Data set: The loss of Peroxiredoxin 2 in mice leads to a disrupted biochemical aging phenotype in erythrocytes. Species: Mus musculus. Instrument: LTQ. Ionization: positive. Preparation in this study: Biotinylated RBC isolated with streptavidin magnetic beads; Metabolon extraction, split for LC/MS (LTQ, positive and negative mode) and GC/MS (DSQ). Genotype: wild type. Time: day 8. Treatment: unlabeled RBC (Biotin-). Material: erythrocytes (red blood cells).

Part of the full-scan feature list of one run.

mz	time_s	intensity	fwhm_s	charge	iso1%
772.3	286	6.1e4	2	-	-
626.1	286	5.9e4	2	-	-
618.4	286	5.0e4	2	-	-
627.0	286	5.0e4	2	-	-
771.3	286	5.0e4	2	-	-
616.1	286	4.6e4	2	-	-
619.3	286	4.1e4	1	-	-
777.8	286	3.6e4	2	-	-
609.2	286	2.9e4	3	-	-
292.2	286	1.9e4	9	-	-
398.2	286	1.6e4	2	-	-
782.2	286	7.2e4	3	1	66
534.7	286	6.7e4	2	-	-
533.4	286	5.2e4	2	-	-
625.4	286	5.0e4	2	-	-
789.0	286	3.8e4	2	-	-
796.0	286	3.7e4	2	-	-
789.9	286	3.2e4	1	-	-
523.2	286	2.3e4	4	1	26
765.2	286	1.8e4	2	-	-
526.3	286	1.5e4	2	-	-
774.5	286	1.4e4	4	-	-
319.2	286	1.3e4	4	-	-
544.0	286	8.1e4	2	1	34
535.6	286	7.9e4	1	-	-
633.4	286	7.0e4	2	-	-
776.2	286	2.2e4	2	-	-
525.2	286	2.2e4	5	-	-
409.4	286	2.2e4	2	-	-
517.9	286	1.6e4	3	-	-
786.9	286	1.2e4	2	-	-
439.4	286	1.2e4	5	-	-
542.2	287	7.7e4	2	-	-
642.0	287	7.7e4	1	-	-
816.4	287	7.6e4	2	1	73
188.1	287	7.4e4	2	-	-
644.3	287	6.2e4	2	1	43
651.1	287	5.5e4	2	-	-
307.2	287	4.9e4	2	1	32
546.6	287	4.9e4	2	-	-
660.2	287	4.6e4	5	-	-
800.0	287	4.0e4	2	-	-
806.9	287	3.2e4	2	-	-
193.2	287	2.8e4	6	-	-
260.1	287	2.8e4	3	-	-
358.5	287	1.2e4	2	-	-
798.6	287	1.1e4	3	-	-
827.2	287	5.8e4	1	-	-
828.8	287	3.8e4	2	-	-
813.2	287	3.4e4	2	-	-
159.2	287	3.1e4	16	-	-
805.7	287	2.7e4	4	-	-
532.6	287	2.6e4	3	-	-
668.5	288	7.3e4	1	-	-
659.8	288	7.0e4	2	-	-
672.0	288	6.6e4	2	-	-
840.8	288	5.7e4	3	-	-
559.9	288	4.7e4	3	-	-
833.6	288	4.0e4	2	-	-
547.1	288	4.0e4	3	-	-
821.9	288	2.9e4	2	1	80
555.3	288	2.2e4	3	-	-
808.5	288	2.0e4	3	-	-
809.1	288	1.2e4	3	-	-
373.2	288	1.2e4	3	-	-
679.5	288	7.8e4	2	-	-
272.1	288	6.4e4	2	-	-
411.8	288	5.5e4	4	-	-
576.9	288	5.4e4	2	-	-
567.5	288	5.1e4	3	-	-
850.7	288	4.6e4	2	1	81
255.3	288	4.2e4	6	-	-
835.2	288	3.6e4	4	1	81
681.1	288	3.5e4	4	-	-
856.5	288	3.2e4	2	1	65
266.3	288	3.2e4	1	-	-
686.2	288	8.2e4	2	-	-
860.3	288	7.2e4	2	-	-
582.3	288	6.5e4	2	-	-
589.0	288	5.0e4	2	-	-
585.6	288	4.9e4	4	-	-
877.0	288	4.5e4	2	-	-
413.5	288	1.9e4	9	-	-
711.0	289	7.9e4	2	-	-
448.1	289	7.5e4	2	1	28
872.6	289	6.4e4	2	-	-
577.8	289	5.6e4	2	-	-
885.1	289	2.0e4	2	-	-
339.1	289	1.4e4	3	-	-
892.4	289	8.0e4	2	-	-
597.0	289	6.6e4	2	-	-
707.1	289	6.1e4	3	-	-
703.9	289	5.2e4	2	-	-
597.8	289	5.2e4	2	-	-
342.2	289	3.7e4	2	-	-
409.7	289	2.0e4	4	-	-
414.4	289	1.4e4	2	-	-
921.6	289	1.4e4	4	-	-
607.1	290	8.1e4	2	-	-
746.6	290	7.7e4	2	1	52
712.6	290	7.3e4	2	-	-
925.3	290	6.8e4	1	-	-
642.8	290	6.6e4	3	-	-
724.8	290	6.3e4	2	-	-
603.1	290	5.4e4	3	-	-
916.6	290	4.5e4	2	-	-
640.5	290	3.9e4	2	-	-
532.1	290	3.9e4	5	-	-
524.4	290	1.8e4	2	-	-
523.7	290	1.6e4	3	-	-
936.4	290	7.5e4	2	-	-
730.4	290	6.7e4	2	-	-
604.2	290	5.5e4	2	-	-
749.9	290	4.2e4	2	-	-
537.3	290	2.8e4	4	-	-
921.1	290	1.9e4	4	-	-
932.3	290	1.8e4	2	-	-
756.6	290	6.4e4	2	-	-
549.4	290	6.0e4	2	-	-
633.5	290	5.5e4	2	-	-
958.4	290	4.1e4	2	-	-
282.3	290	3.5e4	2	-	-
765.5	290	3.4e4	2	-	-
965.5	290	2.3e4	2	-	-
541.8	290	2.0e4	2	-	-
656.6	291	7.0e4	3	-	-
550.8	291	6.8e4	2	1	49
806.1	291	6.3e4	4	-	-
553.9	291	3.6e4	1	-	-
774.6	291	3.6e4	3	-	-
558.1	291	3.2e4	2	-	-
969.2	291	3.0e4	2	-	-
785.1	291	2.9e4	2	-	-
372.2	291	1.2e4	4	-	-
682.6	291	8.2e4	3	-	-
807.6	291	7.2e4	1	-	-
793.3	291	6.3e4	2	-	-
816.3	291	6.1e4	2	-	-
665.7	291	6.0e4	1	-	-
572.2	291	5.9e4	2	1	34
672.2	291	5.6e4	3	-	-
526.2	291	4.9e4	1	-	-
658.6	291	4.7e4	3	-	-
672.8	291	4.1e4	2	-	-
791.9	291	3.1e4	3	-	-
680.5	291	3.0e4	3	-	-
795.2	291	2.7e4	2	-	-
678.9	292	6.8e4	4	-	-
663.0	292	5.7e4	2	-	-
832.0	292	5.4e4	1	-	-
832.7	292	5.2e4	3	-	-
833.9	292	5.1e4	2	1	32
589.1	292	3.4e4	2	-	-
506.4	292	3.2e4	1	-	-
592.5	292	3.1e4	4	-	-
836.0	292	2.2e4	2	-	-
594.7	292	7.7e4	3	-	-
693.6	292	6.5e4	3	-	-
687.5	292	4.3e4	3	-	-
842.6	292	4.1e4	2	-	-
605.0	292	4.0e4	2	-	-
707.0	292	3.8e4	2	-	-
622.4	292	3.4e4	5	-	-
700.8	292	3.1e4	2	-	-
840.7	292	2.8e4	2	-	-
841.6	292	2.4e4	2	-	-
405.4	292	1.3e4	2	-	-
846.4	292	1.0e4	3	-	-
625.7	292	7.1e4	2	-	-
718.5	292	6.0e4	1	-	-
609.7	292	4.8e4	3	1	42
859.5	292	3.3e4	2	-	-
867.3	292	2.3e4	2	-	-
734.8	292	2.1e4	2	-	-
598.7	292	1.8e4	2	-	-
502.5	292	1.8e4	2	-	-
579.6	292	1.6e4	3	-	-
534.4	292	1.5e4	8	-	-
646.2	293	3.4e4	2	-	-
733.1	293	1.5e4	2	-	-
577.4	293	1.4e4	2	-	-
154.3	293	1.3e4	3	-	-
877.6	293	1.3e4	2	-	-
562.2	293	7.5e4	2	-	-
657.1	293	1.4e4	4	-	-
458.2	294	1.0e4	3	-	-
488.2	294	2.1e4	2	-	-
338.1	294	1.5e4	2	-	-
415.6	294	1.4e4	3	-	-
343.2	294	4.6e4	2	-	-
409.2	294	3.9e4	3	-	-
529.2	294	1.1e4	4	-	-
404.0	295	5.8e4	2	-	-
629.4	295	1.2e4	4	-	-
526.6	295	1.1e4	3	-	-
425.3	295	1.1e4	4	-	-
218.1	295	6.9e4	2	-	-
255.2	295	4.5e4	4	-	-
368.4	295	3.8e4	2	-	-
226.2	295	3.8e4	3	-	-
326.3	295	3.2e4	4	-	-
250.1	295	3.1e4	3	-	-
766.0	295	1.0e4	3	-	-
510.2	296	1.6e4	2	1	52
596.5	296	1.4e4	6	-	-
671.4	296	1.3e4	4	-	-
599.2	296	1.2e4	5	-	-
600.1	296	1.1e4	4	-	-
516.6	296	9.7e3	4	-	-
498.3	296	6.1e4	2	1	29
227.1	296	4.6e4	4	-	-
262.1	296	4.1e4	4	-	-
336.3	296	2.7e4	3	-	-
334.1	296	1.6e4	2	-	-
474.5	296	1.2e4	4	-	-
728.7	296	1.2e4	2	-	-
509.5	296	1.1e4	6	-	-
125.2	296	1.1e4	10	-	-
621.4	296	1.0e4	4	-	-
503.3	296	7.8e4	2	-	-
542.3	296	6.2e4	3	1	49
586.4	296	6.0e4	3	1	29
332.2	296	4.6e4	2	-	-
331.2	296	4.3e4	5	-	-
333.1	296	3.7e4	2	-	-
607.2	296	2.0e4	2	-	-
711.2	296	1.9e4	3	-	-
679.4	296	1.7e4	3	-	-
643.1	296	1.7e4	2	-	-
684.1	296	1.6e4	2	-	-
937.3	296	1.5e4	2	-	-
520.4	296	1.5e4	5	-	-
524.8	296	1.4e4	3	-	-
727.6	296	1.3e4	2	-	-
853.9	296	1.2e4	2	-	-
662.2	296	1.2e4	4	-	-
836.2	296	1.0e4	5	-	-
377.3	297	7.2e4	2	-	-
403.1	297	6.9e4	2	-	-
635.4	297	3.2e4	4	1	49
630.3	297	2.6e4	4	1	54
386.2	297	1.9e4	2	-	-
436.3	297	1.8e4	3	-	-
424.2	297	1.5e4	5	-	-
843.8	297	1.4e4	2	-	-
858.3	297	1.1e4	4	-	-
720.5	297	1.1e4	3	-	-
518.3	297	2.8e4	2	-	-
361.3	297	2.6e4	3	-	-
379.3	297	1.6e4	3	-	-
480.7	297	1.5e4	5	-	-
689.1	297	1.5e4	4	-	-
411.7	298	5.8e4	10	-	-
113.2	298	1.5e4	14	-	-
444.2	298	1.3e4	7	-	-
348.1	298	6.7e4	2	1	30
352.3	298	4.6e4	2	-	-
388.2	298	4.5e4	2	-	-
351.2	298	3.2e4	2	-	-
350.2	298	2.4e4	5	-	-
390.4	298	2.1e4	10	-	-
948.2	298	1.5e4	2	-	-
838.3	298	1.5e4	3	-	-
452.2	299	3.0e4	2	-	-
834.3	299	2.7e4	3	-	-
261.2	299	2.3e4	6	-	-
495.2	299	2.1e4	3	-	-
436.1	299	1.8e4	6	-	-
608.1	299	1.7e4	3	-	-
841.9	299	1.7e4	2	-	-
156.2	299	1.6e4	4	-	-
657.4	299	1.1e4	3	-	-
637.3	299	9.9e3	3	-	-
104.2	299	6.2e4	2	-	-
810.4	299	4.3e4	3	-	-
319.2	299	2.1e4	6	-	-
363.2	299	1.7e4	6	-	-
266.2	299	1.5e4	7	-	-
460.5	299	1.2e4	3	-	-
822.6	299	1.0e4	5	-	-
142.2	299	1.0e4	3	-	-
644.9	299	9.8e3	4	-	-
612.3	299	1.2e4	4	-	-
674.8	299	9.9e3	5	-	-
129.2	300	5.4e4	97	-	-
576.3	300	4.7e4	2	1	43
207.0	300	4.7e4	29	-	-
505.4	300	2.8e4	5	-	-
523.1	300	2.7e4	2	-	-
522.1	300	2.4e4	2	-	-
805.0	300	2.4e4	3	-	-
525.1	300	1.6e4	2	-	-
672.7	300	1.0e4	5	-	-
507.4	300	1.0e4	5	-	-
333.3	300	5.4e4	2	-	-
500.3	300	2.7e4	3	-	-
676.3	300	1.9e4	3	-	-
404.4	300	1.4e4	5	-	-
485.1	300	1.2e4	4	-	-
483.1	300	1.1e4	2	-	-
857.4	300	1.0e4	3	-	-
496.2	300	9.7e3	4	-	-
465.1	301	4.4e4	2	-	-
466.1	301	2.6e4	3	-	-
617.3	301	1.5e4	2	-	-
327.3	301	3.9e4	2	-	-
517.4	301	3.7e4	2	-	-
242.2	301	2.6e4	4	-	-
512.3	301	2.5e4	3	-	-
296.2	301	2.1e4	9	-	-
469.3	301	2.1e4	3	-	-
146.2	301	1.9e4	9	-	-
358.2	301	1.7e4	11	-	-
626.6	301	1.6e4	7	-	-
430.4	301	1.5e4	4	-	-
803.1	301	1.5e4	3	-	-
806.0	301	1.2e4	3	-	-
432.3	302	4.1e4	3	-	-
437.2	302	3.7e4	2	-	-
836.4	302	2.2e4	4	-	-
452.4	302	1.5e4	3	-	-
638.8	302	1.1e4	3	-	-
253.2	302	8.2e4	2	-	-
807.3	302	2.2e4	5	-	-
524.8	302	1.3e4	4	-	-
690.4	303	7.2e4	2	1	43
317.3	303	4.4e4	3	-	-
243.2	303	4.3e4	3	-	-
429.3	303	2.3e4	5	-	-
689.5	303	1.7e4	5	-	-
715.2	303	1.6e4	4	-	-
107.1	303	1.4e4	8	-	-
495.4	303	1.3e4	4	-	-
511.1	303	1.2e4	2	-	-
744.2	303	1.2e4	7	-	-
605.4	303	6.3e4	3	1	53
435.3	303	4.6e4	5	-	-
649.4	303	4.3e4	3	-	-
375.3	303	4.1e4	2	-	-
644.3	303	3.9e4	2	1	55
422.2	303	3.5e4	3	-	-
601.4	303	2.8e4	2	1	54
693.4	303	2.5e4	3	-	-
646.6	303	1.6e4	3	-	-
468.1	303	1.4e4	9	-	-
665.5	303	1.3e4	4	-	-
122.3	303	1.1e4	13	-	-
154.3	303	1.1e4	9	-	-
561.4	304	5.4e4	2	1	58
410.1	304	4.3e4	8	-	-
600.3	304	4.3e4	3	-	-
556.2	304	3.9e4	2	1	46
688.2	304	2.5e4	4	-	-
827.6	304	2.3e4	3	-	-
625.8	304	2.2e4	5	-	-
538.8	304	1.7e4	2	-	-
627.3	304	1.7e4	4	-	-
471.3	304	1.1e4	6	-	-
757.4	304	1.1e4	5	-	-
774.3	304	1.1e4	4	-	-
468.4	304	1.0e4	2	-	-
686.4	304	4.8e4	3	-	-
214.2	304	4.4e4	7	-	-
416.4	304	3.6e4	3	-	-
389.3	304	3.6e4	3	-	-
806.5	304	2.5e4	9	-	-
829.5	304	2.2e4	6	-	-
842.5	304	2.0e4	3	-	-
805.5	304	1.9e4	4	-	-
578.5	304	1.6e4	4	1	49
379.2	304	1.5e4	5	-	-
676.2	304	1.5e4	3	-	-
632.4	304	1.3e4	9	-	-
522.6	304	9.8e3	2	-	-
216.1	304	5.6e4	2	-	-
286.1	304	4.7e4	4	-	-
834.8	304	4.0e4	6	-	-
434.6	304	3.7e4	3	-	-
219.2	304	3.4e4	2	-	-
547.0	304	2.5e4	2	-	-
238.2	304	2.1e4	7	-	-
672.4	304	1.2e4	2	-	-
483.1	304	1.2e4	3	-	-
482.2	304	1.2e4	5	-	-
631.1	304	1.0e4	5	-	-
451.1	304	9.8e3	3	-	-
412.2	305	7.5e4	7	-	-
237.2	305	7.0e4	3	-	-
287.1	305	3.9e4	2	-	-
572.4	305	1.9e4	3	-	-
742.1	305	1.3e4	4	-	-
718.8	305	1.2e4	3	-	-
472.5	305	1.2e4	3	-	-
834.4	305	2.9e4	3	-	-
472.2	305	2.2e4	4	-	-
695.7	305	1.9e4	4	-	-
443.4	305	1.9e4	7	-	-
860.5	305	1.8e4	2	-	-
762.3	305	1.7e4	3	-	-
622.4	305	1.7e4	8	-	-
